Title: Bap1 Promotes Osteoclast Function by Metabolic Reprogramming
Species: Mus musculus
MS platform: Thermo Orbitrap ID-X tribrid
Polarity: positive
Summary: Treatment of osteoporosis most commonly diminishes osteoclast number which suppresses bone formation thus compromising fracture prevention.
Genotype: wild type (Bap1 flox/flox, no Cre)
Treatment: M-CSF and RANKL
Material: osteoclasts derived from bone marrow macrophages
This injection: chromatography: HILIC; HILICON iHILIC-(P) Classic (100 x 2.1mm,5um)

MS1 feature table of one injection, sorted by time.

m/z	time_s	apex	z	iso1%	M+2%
87.092	10	1.2e5	-	-	-
137.082	10	6.1e4	-	-	-
84.044	10	5.4e4	-	-	-
109.076	10	4.1e4	-	-	-
140.082	10	2.7e4	-	-	-
84.081	10	2.6e4	-	-	-
127.087	10	2.1e4	-	-	-
113.107	10	1.9e4	-	-	-
161.082	10	1.8e4	-	-	-
117.066	10	1.6e4	-	-	-
122.060	10	6.8e3	-	-	-
173.129	10	6.0e3	-	-	-
83.060	12	5.5e4	-	-	-
100.076	12	4.8e4	-	-	-
121.966	12	4.4e4	-	-	-
101.107	12	4.1e4	-	-	-
131.118	12	3.6e4	-	-	-
118.086	12	3.1e4	-	-	-
122.071	12	2.9e4	-	-	-
171.149	12	2.9e4	-	-	-
125.082	12	2.8e4	-	-	-
110.071	12	2.8e4	-	-	-
114.091	12	2.7e4	-	-	-
86.060	12	2.7e4	-	-	-
139.087	12	2.4e4	-	-	-
112.087	12	2.4e4	-	-	-
145.134	12	2.3e4	-	-	-
128.107	12	2.3e4	-	-	-
104.107	12	2.1e4	-	-	-
111.055	12	2.1e4	-	-	-
338.342	12	1.9e4	-	-	-
111.080	12	1.9e4	-	-	-
113.071	12	1.9e4	-	-	-
123.964	12	1.7e4	-	-	-
96.044	12	1.7e4	-	-	-
136.076	12	1.6e4	-	-	-
304.300	12	1.6e4	-	-	-
126.055	12	1.6e4	-	-	-
428.275	12	1.6e4	-	-	-
158.118	12	1.5e4	-	-	-
203.086	12	1.5e4	-	-	-
128.071	12	1.5e4	-	-	-
73.076	12	1.5e4	-	-	-
126.077	12	1.5e4	-	-	-
112.076	12	1.5e4	-	-	-
157.134	12	1.4e4	-	-	-
159.113	12	1.4e4	-	-	-
154.097	12	1.3e4	-	-	-
148.087	12	1.3e4	-	-	-
128.082	12	1.3e4	-	-	-
149.082	12	1.2e4	-	-	-
137.071	12	1.2e4	-	-	-
150.077	12	1.1e4	-	-	-
156.102	12	1.1e4	-	-	-
141.066	12	1.1e4	-	-	-
108.056	12	1.1e4	-	-	-
142.086	12	9.4e3	-	-	-
129.066	12	9.1e3	-	-	-
127.050	12	8.7e3	-	-	-
99.080	12	8.5e3	-	-	-
153.077	12	8.2e3	-	-	-
165.102	12	8.2e3	-	-	-
163.098	12	7.9e3	-	-	-
117.102	12	7.8e3	-	-	-
531.408	12	7.7e3	-	-	-
139.098	12	7.5e3	-	-	-
145.097	12	6.8e3	-	-	-
172.097	12	5.8e3	-	-	-
138.103	12	5.5e3	-	-	-
99.092	12	5.3e3	-	-	-
168.113	12	5.2e3	-	-	-
181.108	12	4.8e3	-	-	-
91.029	14	1.3e5	-	-	-
123.080	14	1.3e5	-	-	-
233.915	14	8.0e4	-	-	-
102.128	14	7.5e4	-	-	-
235.913	14	6.3e4	-	-	-
170.118	14	3.9e4	-	-	-
151.087	14	2.9e4	-	-	-
198.149	14	2.6e4	-	-	-
152.071	14	2.4e4	-	-	-
154.123	14	2.1e4	-	-	-
239.139	14	1.9e4	-	-	-
196.133	14	1.8e4	-	-	-
172.133	14	1.8e4	-	-	-
120.056	14	1.7e4	-	-	-
172.116	14	1.6e4	-	-	-
166.086	14	1.5e4	-	-	-
138.066	14	1.4e4	-	-	-
74.097	14	1.3e4	-	-	-
181.122	14	1.2e4	-	-	-
153.102	14	1.0e4	-	-	-
191.104	14	9.9e3	-	-	-
142.123	14	9.4e3	-	-	-
311.185	14	9.2e3	-	-	-
199.180	14	9.1e3	-	-	-
136.087	14	8.7e3	-	-	-
186.149	14	8.6e3	-	-	-
193.122	14	8.5e3	-	-	-
432.238	14	8.1e3	-	-	-
